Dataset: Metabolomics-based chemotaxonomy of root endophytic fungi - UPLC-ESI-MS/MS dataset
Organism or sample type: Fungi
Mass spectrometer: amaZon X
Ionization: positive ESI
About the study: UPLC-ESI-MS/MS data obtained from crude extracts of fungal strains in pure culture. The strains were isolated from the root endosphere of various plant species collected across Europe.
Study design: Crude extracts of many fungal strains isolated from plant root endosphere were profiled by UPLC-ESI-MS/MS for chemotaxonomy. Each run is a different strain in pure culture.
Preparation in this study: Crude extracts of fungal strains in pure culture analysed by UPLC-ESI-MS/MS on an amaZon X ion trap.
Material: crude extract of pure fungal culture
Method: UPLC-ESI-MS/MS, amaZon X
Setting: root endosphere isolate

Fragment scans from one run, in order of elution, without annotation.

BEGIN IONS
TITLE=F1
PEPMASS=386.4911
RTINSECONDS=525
199.008 2
241.083 2
255.149 4
259.159 2
271.206 2
273.115 2
307.182 1
308.205 2
309.160 2
311.084 1
314.282 2
326.283 2
327.170 2
349.176 3
350.279 35
351.296 12
355.317 3
367.242 25
368.268 100
368.870 1
369.284 17
370.237 2
END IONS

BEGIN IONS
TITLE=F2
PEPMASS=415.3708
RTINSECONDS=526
119.056 100
120.076 8
127.075 7
133.049 25
144.987 4
246.961 7
271.088 4
276.983 21
279.077 8
295.036 36
302.050 4
342.230 7
355.959 5
366.240 5
370.306 5
380.239 6
382.069 4
385.011 5
395.404 10
396.296 36
397.261 22
398.399 21
END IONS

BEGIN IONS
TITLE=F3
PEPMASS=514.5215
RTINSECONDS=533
161.083 17
179.059 18
215.131 7
217.119 7
236.155 6
254.067 19
265.227 6
283.168 9
288.048 12
318.160 22
353.232 9
385.223 6
400.149 27
401.171 13
402.255 6
459.224 6
478.253 12
480.300 6
495.313 16
496.250 100
497.228 38
498.284 18
END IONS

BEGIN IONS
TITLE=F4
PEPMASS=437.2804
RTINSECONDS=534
124.079 5
265.131 1
281.042 2
282.121 1
320.189 4
322.192 2
373.384 1
374.304 6
378.190 1
381.025 1
392.172 2
393.198 1
401.376 2
417.352 4
418.344 100
419.284 32
420.308 11
END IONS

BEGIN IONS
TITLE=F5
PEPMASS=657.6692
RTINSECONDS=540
214.065 13
232.096 29
283.181 23
284.200 7
301.051 9
357.330 9
375.264 7
398.238 17
408.264 7
426.336 22
451.179 14
493.309 14
494.346 10
511.309 37
512.313 13
529.394 7
531.195 13
622.387 16
623.260 8
639.332 53
640.308 100
641.357 28
END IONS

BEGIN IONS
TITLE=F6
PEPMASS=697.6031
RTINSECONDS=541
349.040 4
350.061 5
351.145 4
533.296 9
550.333 6
551.345 25
552.317 7
553.269 3
569.285 21
570.297 7
634.327 18
635.369 12
652.352 24
653.362 9
654.356 5
661.351 3
662.305 22
663.369 13
664.278 4
679.341 100
680.306 53
681.332 16
END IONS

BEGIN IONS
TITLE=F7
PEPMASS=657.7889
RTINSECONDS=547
214.060 17
232.090 33
283.022 14
283.262 12
301.241 16
339.263 9
357.176 14
375.373 10
398.241 27
426.286 32
427.311 11
451.114 12
493.321 11
511.244 48
512.368 19
514.181 11
531.218 18
622.283 24
629.367 11
639.315 62
640.327 100
641.307 45
END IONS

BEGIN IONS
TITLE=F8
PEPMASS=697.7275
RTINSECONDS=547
323.135 5
533.314 11
534.307 3
535.307 5
551.339 21
552.305 7
553.323 8
569.268 7
571.297 4
634.342 14
635.327 8
636.358 10
652.350 14
653.388 8
654.454 5
662.332 20
663.313 12
664.325 12
679.367 100
680.332 47
681.393 30
682.348 5
END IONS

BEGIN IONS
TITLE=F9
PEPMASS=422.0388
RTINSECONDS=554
155.046 2
201.081 3
207.094 3
209.092 2
227.094 2
235.176 3
247.059 5
248.126 2
249.141 30
250.131 8
251.143 2
265.180 9
266.081 2
267.138 100
268.149 15
275.125 2
349.186 2
386.234 2
387.243 5
403.218 28
404.244 8
405.254 40
END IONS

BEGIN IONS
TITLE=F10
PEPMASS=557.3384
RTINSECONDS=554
497.006 2
511.087 3
512.128 1
513.116 8
514.124 2
525.045 43
526.023 32
527.017 10
528.050 2
539.024 100
540.013 37
541.054 8
END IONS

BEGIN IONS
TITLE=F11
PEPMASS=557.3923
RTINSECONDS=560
497.045 1
510.982 1
512.080 1
513.085 9
514.120 2
525.033 45
526.056 32
527.037 9
528.037 1
529.048 2
538.384 2
539.057 100
540.042 35
541.008 6
END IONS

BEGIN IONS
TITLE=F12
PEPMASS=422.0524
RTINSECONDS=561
167.053 3
183.107 3
207.096 4
235.126 4
239.110 3
247.135 6
248.125 4
249.129 38
250.172 6
251.209 4
265.122 12
266.128 4
267.123 100
268.145 12
269.153 8
289.166 3
349.188 3
385.155 5
387.224 4
403.244 34
404.235 15
405.248 42
END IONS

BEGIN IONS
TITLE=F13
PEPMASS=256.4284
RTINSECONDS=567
153.083 12
173.171 100
192.116 36
195.208 9
199.959 26
215.053 6
219.257 22
237.053 21
237.300 47
238.147 32
253.721 23
END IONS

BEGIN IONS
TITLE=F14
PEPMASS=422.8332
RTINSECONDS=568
155.026 7
167.090 6
181.046 7
195.124 8
207.130 14
239.121 6
247.126 11
249.151 36
250.132 12
253.197 7
265.159 14
267.141 100
268.112 17
279.142 8
361.212 7
385.237 8
387.198 9
395.213 22
403.236 45
404.259 26
405.238 71
406.285 11
END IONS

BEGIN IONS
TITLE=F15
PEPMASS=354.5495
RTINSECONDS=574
224.199 1
238.173 1
252.195 1
266.196 2
294.309 40
295.290 15
312.359 4
336.325 100
337.297 28
338.331 2
END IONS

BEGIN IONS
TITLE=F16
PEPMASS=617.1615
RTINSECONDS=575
214.073 16
232.121 20
261.251 24
262.195 11
317.181 26
334.073 8
335.001 11
336.163 7
342.272 7
386.249 14
401.119 26
413.153 7
469.306 8
471.310 22
501.271 7
529.175 24
582.322 8
583.260 8
599.302 16
600.254 79
601.255 100
602.174 12
END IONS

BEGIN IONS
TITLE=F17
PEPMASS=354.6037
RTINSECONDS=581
111.084 1
151.074 1
224.204 1
266.234 2
277.211 2
294.314 44
295.324 13
312.337 3
336.323 100
337.317 30
END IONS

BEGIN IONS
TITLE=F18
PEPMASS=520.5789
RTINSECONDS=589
167.053 2
184.043 30
185.033 2
308.178 1
347.178 3
365.108 1
370.116 1
372.188 1
395.240 1
412.459 1
419.335 3
421.094 3
431.241 1
438.465 1
444.089 1
463.271 3
477.125 2
481.742 2
502.295 100
503.267 24
503.947 3
504.314 5
END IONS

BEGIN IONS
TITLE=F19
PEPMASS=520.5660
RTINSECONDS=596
184.033 39
268.040 6
356.287 17
357.279 8
365.177 5
366.363 4
377.400 5
414.161 4
415.253 5
416.195 6
437.408 4
441.244 4
448.274 8
448.464 7
457.208 7
466.227 4
478.213 5
483.334 6
501.400 15
502.303 100
503.307 40
504.293 26
END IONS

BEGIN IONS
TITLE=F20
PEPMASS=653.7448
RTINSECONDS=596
390.131 7
396.273 7
405.205 12
407.217 11
423.215 8
506.304 11
507.314 29
508.255 25
509.304 31
511.311 18
525.368 38
526.347 19
527.337 80
594.322 6
608.315 71
609.327 27
610.324 100
611.386 10
634.093 9
636.295 60
637.332 18
638.300 57
END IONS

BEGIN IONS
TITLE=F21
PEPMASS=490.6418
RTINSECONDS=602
230.068 4
248.030 1
256.036 3
274.055 2
292.062 5
293.091 1
298.161 2
316.117 3
342.126 1
436.305 16
437.284 8
438.262 2
454.294 84
455.285 29
456.266 7
472.294 100
473.248 31
474.291 6
END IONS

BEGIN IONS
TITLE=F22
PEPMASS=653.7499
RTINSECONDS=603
210.050 16
235.959 16
396.280 22
506.205 22
508.302 38
512.237 20
513.257 21
525.365 33
526.291 20
527.301 52
593.284 16
606.074 24
608.265 100
609.370 29
610.297 80
622.424 55
634.342 59
634.611 18
635.468 38
636.359 66
637.253 17
638.402 45
END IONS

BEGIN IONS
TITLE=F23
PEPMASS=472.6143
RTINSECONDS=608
236.038 2
247.998 1
274.073 5
316.171 13
317.152 4
318.154 1
342.156 3
343.163 1
358.217 1
454.300 100
455.262 34
456.272 6
END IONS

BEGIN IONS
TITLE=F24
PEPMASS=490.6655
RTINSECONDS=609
230.105 2
243.116 1
248.055 3
256.102 3
274.099 3
292.051 5
293.163 2
298.109 2
316.143 3
342.240 1
436.287 24
437.271 8
438.270 1
454.279 82
455.282 32
456.299 5
472.277 100
473.276 37
474.296 4
END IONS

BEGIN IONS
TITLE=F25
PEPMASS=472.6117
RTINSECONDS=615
236.031 1
248.056 1
274.064 4
316.103 13
317.090 4
342.207 3
358.170 2
454.302 100
455.286 36
456.247 6
END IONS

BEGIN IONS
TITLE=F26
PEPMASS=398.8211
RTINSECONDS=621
128.105 4
146.027 2
236.210 2
296.345 8
297.310 3
299.132 1
322.291 2
338.315 81
339.326 21
340.313 4
340.953 1
341.929 2
352.330 4
360.849 2
362.296 2
369.350 2
379.095 2
379.298 2
380.334 100
381.367 27
382.322 4
391.803 2
END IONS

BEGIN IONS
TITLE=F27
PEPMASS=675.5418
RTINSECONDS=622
232.038 13
444.298 6
496.179 4
511.283 4
512.370 6
529.261 6
530.363 4
551.108 4
612.350 5
622.448 5
630.195 4
631.222 5
639.322 10
640.304 15
641.306 6
647.270 4
655.435 25
656.375 40
657.337 100
658.295 56
659.378 17
673.391 13
END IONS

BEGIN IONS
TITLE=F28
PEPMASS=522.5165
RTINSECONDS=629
180.100 1
184.046 25
185.061 2
243.077 1
315.065 1
316.304 1
365.061 1
376.031 1
385.272 1
403.256 1
433.116 2
450.299 1
486.163 2
496.834 1
503.091 1
503.298 3
504.322 100
505.322 35
506.316 7
END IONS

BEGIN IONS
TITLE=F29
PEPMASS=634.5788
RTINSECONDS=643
208.198 2
218.135 8
235.991 2
308.119 41
309.097 9
326.167 4
336.150 36
337.028 5
337.243 3
354.050 2
404.241 2
421.209 22
422.274 6
439.265 3
449.178 10
451.259 3
521.249 100
522.235 25
523.115 3
549.256 13
550.322 5
617.363 4
END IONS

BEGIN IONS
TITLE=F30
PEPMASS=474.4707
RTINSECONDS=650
213.992 1
232.000 1
258.104 3
276.116 3
300.060 2
320.036 1
342.115 2
438.276 51
439.298 22
440.409 3
455.294 1
456.300 100
457.296 30
458.356 4
END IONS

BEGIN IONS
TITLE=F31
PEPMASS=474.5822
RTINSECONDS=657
258.090 3
259.134 1
263.148 1
276.057 3
300.197 3
305.119 1
306.112 2
320.165 1
360.125 1
372.198 1
386.229 2
387.218 2
437.294 2
438.284 46
439.320 18
440.234 3
442.303 2
455.317 18
456.298 100
457.278 31
458.272 5
458.460 1
END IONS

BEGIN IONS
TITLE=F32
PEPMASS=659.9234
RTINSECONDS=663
214.126 8
232.073 28
283.089 8
303.227 47
359.304 20
360.280 7
377.217 9
378.348 6
410.311 9
428.319 16
430.321 8
495.308 7
513.313 20
514.275 8
515.400 11
539.382 5
623.307 6
624.338 12
641.342 27
642.362 100
643.308 27
644.272 17
END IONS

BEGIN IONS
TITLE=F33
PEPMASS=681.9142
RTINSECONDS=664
407.200 13
424.334 23
451.314 11
469.305 9
470.337 8
534.368 10
535.354 22
536.380 25
537.346 53
538.332 7
553.321 46
554.341 13
555.337 78
556.380 9
594.358 8
636.369 57
637.359 21
638.364 100
639.345 13
664.351 51
665.375 17
666.374 46
END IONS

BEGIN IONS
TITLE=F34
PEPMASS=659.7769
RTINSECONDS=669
196.100 3
218.095 10
236.199 1
336.172 48
354.151 4
449.243 13
467.254 1
549.292 26
639.788 1
640.349 100
641.299 41
642.302 11
643.345 3
END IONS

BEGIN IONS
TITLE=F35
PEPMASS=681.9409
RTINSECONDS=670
354.093 25
390.129 14
405.164 17
466.207 17
467.264 19
535.357 72
536.301 37
537.362 47
553.319 90
554.342 27
555.360 49
566.338 26
567.259 100
568.171 18
636.284 92
637.266 37
638.358 62
639.296 13
664.340 100
665.386 35
666.370 29
680.350 29
END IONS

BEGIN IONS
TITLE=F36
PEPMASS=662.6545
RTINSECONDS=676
196.174 2
214.178 1
218.101 19
235.979 3
305.241 1
336.150 88
337.134 18
338.106 4
354.142 11
359.151 1
449.234 26
450.233 9
467.249 2
505.302 1
549.258 100
550.247 24
551.290 2
552.162 1
618.399 1
END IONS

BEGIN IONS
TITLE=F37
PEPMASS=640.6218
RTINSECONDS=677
186.115 8
196.084 100
197.121 10
214.120 50
215.091 4
267.988 1
314.193 5
315.123 2
345.084 2
398.774 2
399.259 2
427.217 28
428.293 6
445.016 1
499.246 3
500.159 1
512.272 2
527.248 41
528.234 16
612.262 16
613.285 4
622.270 2
END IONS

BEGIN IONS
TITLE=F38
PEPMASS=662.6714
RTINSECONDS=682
196.171 3
218.072 12
219.134 2
236.090 4
336.138 92
337.148 15
338.145 4
354.149 8
355.104 1
449.266 29
450.233 8
467.256 1
549.236 100
550.290 18
551.276 3
562.260 1
618.133 1
END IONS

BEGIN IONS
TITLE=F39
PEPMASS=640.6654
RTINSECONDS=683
186.116 10
196.128 100
197.103 11
214.141 49
215.142 5
268.091 3
303.254 4
314.102 9
315.093 2
414.141 2
415.164 2
427.269 25
428.307 8
429.326 2
445.213 3
513.348 6
527.268 48
528.288 10
537.247 2
611.837 2
612.319 15
613.151 2
END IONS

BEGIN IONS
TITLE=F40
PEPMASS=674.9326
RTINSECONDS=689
229.035 9
247.066 81
285.290 9
298.081 12
303.252 49
341.253 11
359.286 19
377.291 16
378.297 8
400.304 9
410.265 22
428.313 28
430.365 14
495.317 21
513.372 50
515.333 20
520.287 15
526.319 8
638.332 8
656.359 100
657.381 33
658.354 34
END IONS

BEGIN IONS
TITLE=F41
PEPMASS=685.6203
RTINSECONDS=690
196.131 13
197.181 2
214.123 5
215.087 1
427.270 3
428.302 2
444.690 1
495.358 3
527.278 5
528.294 2
529.238 1
541.364 11
542.292 4
612.248 2
612.483 1
640.309 100
641.287 28
642.282 7
674.991 1
END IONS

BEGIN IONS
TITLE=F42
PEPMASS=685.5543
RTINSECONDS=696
196.104 11
214.122 6
380.251 2
408.220 2
427.332 3
445.247 2
527.239 3
541.351 2
553.302 2
554.336 7
555.339 12
556.249 4
556.543 2
557.342 2
612.334 2
639.672 2
640.304 100
641.271 25
642.214 3
665.301 2
666.362 4
667.516 3
END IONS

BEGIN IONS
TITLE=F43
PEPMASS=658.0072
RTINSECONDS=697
459.224 5
638.478 13
639.438 7
640.330 100
641.289 42
642.298 13
END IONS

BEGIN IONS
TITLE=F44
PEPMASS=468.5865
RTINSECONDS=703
311.314 31
312.361 7
328.318 9
329.366 3
368.332 100
369.335 25
370.351 4
412.364 3
436.363 1
449.525 1
450.363 2
451.475 1
END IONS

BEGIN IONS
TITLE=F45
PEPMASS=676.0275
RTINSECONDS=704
218.111 15
219.142 3
232.163 7
236.089 3
336.156 100
337.146 18
350.185 52
351.221 11
354.140 12
368.166 5
449.266 16
450.200 4
463.244 34
464.180 4
481.253 4
549.276 47
550.300 8
563.266 91
564.247 18
565.214 4
656.345 6
657.278 3
END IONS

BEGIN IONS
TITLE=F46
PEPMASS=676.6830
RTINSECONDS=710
218.080 12
232.097 5
236.024 5
250.048 2
336.143 81
337.152 14
338.142 3
350.159 51
351.140 12
354.146 11
355.130 2
368.168 4
449.202 14
450.214 3
463.253 26
464.256 6
481.181 4
549.244 49
550.178 10
563.272 100
564.295 25
565.270 5
END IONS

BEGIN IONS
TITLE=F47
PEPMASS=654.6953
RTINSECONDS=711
185.999 5
186.144 4
196.099 87
210.085 100
211.102 12
214.093 68
215.146 8
228.140 24
313.967 5
314.138 4
427.235 12
428.195 8
441.287 36
442.252 7
527.229 16
534.365 7
540.773 4
541.261 63
542.283 19
610.272 4
626.275 26
627.353 8
END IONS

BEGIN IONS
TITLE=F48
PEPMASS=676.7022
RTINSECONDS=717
218.063 14
219.137 2
232.144 7
236.187 5
250.105 2
336.165 78
337.100 15
350.176 58
351.154 8
354.147 9
355.123 3
368.180 4
449.229 12
450.196 3
463.242 30
464.258 7
481.150 2
549.246 36
550.271 10
563.276 100
564.268 21
565.197 3
END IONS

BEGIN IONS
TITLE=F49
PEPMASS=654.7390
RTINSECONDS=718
186.098 6
196.113 74
197.101 7
200.111 3
210.119 100
211.186 5
214.116 50
215.143 4
228.123 28
314.234 5
427.260 17
428.116 3
441.260 26
442.177 6
527.229 22
528.254 7
541.245 28
542.293 15
543.361 3
626.312 17
627.335 7
636.336 3
END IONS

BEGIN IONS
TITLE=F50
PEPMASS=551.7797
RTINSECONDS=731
312.123 17
317.146 59
318.149 35
339.165 73
340.157 44
352.165 39
378.133 34
379.102 17
380.144 19
382.143 49
396.150 43
406.106 17
408.159 17
420.243 24
434.250 43
448.236 67
449.225 45
460.233 25
462.241 100
463.194 44
478.320 20
550.194 38
END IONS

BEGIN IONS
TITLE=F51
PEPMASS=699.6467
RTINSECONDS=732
196.107 7
210.095 15
214.091 4
378.263 2
441.266 3
503.278 2
527.242 3
541.370 8
643.320 2
653.401 3
653.827 3
654.327 100
655.330 24
661.391 3
662.375 3
664.282 2
665.403 4
679.478 7
680.338 6
680.524 3
681.432 4
682.364 5
END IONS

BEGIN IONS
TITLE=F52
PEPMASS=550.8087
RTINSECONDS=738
238.069 27
301.155 28
317.166 30
318.121 30
339.152 46
340.212 28
352.085 35
382.135 88
383.102 29
393.157 25
396.169 100
397.191 30
419.144 34
448.158 46
460.231 29
462.215 64
463.235 42
531.331 29
532.216 88
532.534 29
533.258 95
534.246 38
END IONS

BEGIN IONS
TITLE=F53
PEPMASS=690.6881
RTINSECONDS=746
218.039 11
232.101 13
250.092 5
336.132 47
337.169 11
350.169 100
351.180 22
352.188 7
364.271 11
368.169 8
463.230 31
464.298 6
477.298 15
524.294 34
524.778 9
525.294 12
526.276 6
563.258 87
564.302 26
565.323 8
577.275 59
578.256 17
END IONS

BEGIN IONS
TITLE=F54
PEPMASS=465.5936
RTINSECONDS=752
198.897 7
325.915 5
354.897 9
362.052 3
378.205 1
388.273 4
406.147 9
420.866 12
421.250 66
422.145 2
422.455 16
423.303 3
430.427 2
447.277 100
448.236 47
END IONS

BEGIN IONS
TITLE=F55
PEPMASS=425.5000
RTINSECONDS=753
200.077 10
224.172 8
227.089 12
255.149 41
283.166 24
285.100 11
293.231 9
299.154 30
301.129 100
302.104 17
311.211 20
313.217 12
327.242 21
337.161 8
341.162 33
342.197 8
355.191 64
356.171 11
363.270 11
369.147 8
406.292 40
407.218 27
END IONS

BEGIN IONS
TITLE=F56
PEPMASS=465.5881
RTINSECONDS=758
168.109 25
169.077 13
181.081 11
225.084 10
283.056 9
296.212 11
353.162 15
355.225 29
401.053 10
403.216 10
420.429 22
421.031 13
421.254 48
422.256 12
423.331 17
445.266 15
446.326 27
447.304 100
448.177 42
448.377 32
449.331 38
456.366 10
END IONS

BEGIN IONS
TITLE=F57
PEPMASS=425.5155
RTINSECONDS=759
200.040 7
226.083 7
255.166 20
268.084 20
269.129 11
283.167 15
285.077 7
286.153 7
294.101 20
299.185 21
301.110 43
311.152 7
312.113 14
313.209 10
318.227 12
337.251 9
341.186 10
355.198 25
369.318 7
406.251 100
407.242 47
408.279 13
END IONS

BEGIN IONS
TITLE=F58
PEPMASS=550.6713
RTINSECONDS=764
161.104 14
179.073 5
255.251 1
296.358 3
336.400 10
337.382 4
354.364 100
355.369 25
356.381 3
364.392 1
393.157 2
436.265 2
477.176 1
496.282 1
515.253 2
518.302 2
530.347 1
531.364 4
532.127 1
532.438 8
533.217 6
534.268 1
END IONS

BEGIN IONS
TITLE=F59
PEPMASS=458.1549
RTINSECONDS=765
205.143 2
212.235 22
213.260 3
244.143 2
270.180 2
315.141 3
366.424 100
367.429 42
368.320 5
370.090 2
376.150 2
394.452 2
395.268 3
413.321 18
414.382 2
421.291 3
422.307 2
431.269 2
438.333 14
439.285 6
440.363 16
441.336 7
END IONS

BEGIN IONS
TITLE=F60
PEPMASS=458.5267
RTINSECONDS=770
203.085 5
212.210 19
219.118 3
295.212 3
343.358 3
366.403 100
369.131 4
376.115 5
397.410 11
398.333 4
403.273 6
412.282 4
413.283 13
414.220 4
421.294 16
422.417 4
427.222 4
431.411 5
438.359 14
439.335 27
440.422 17
441.232 17
END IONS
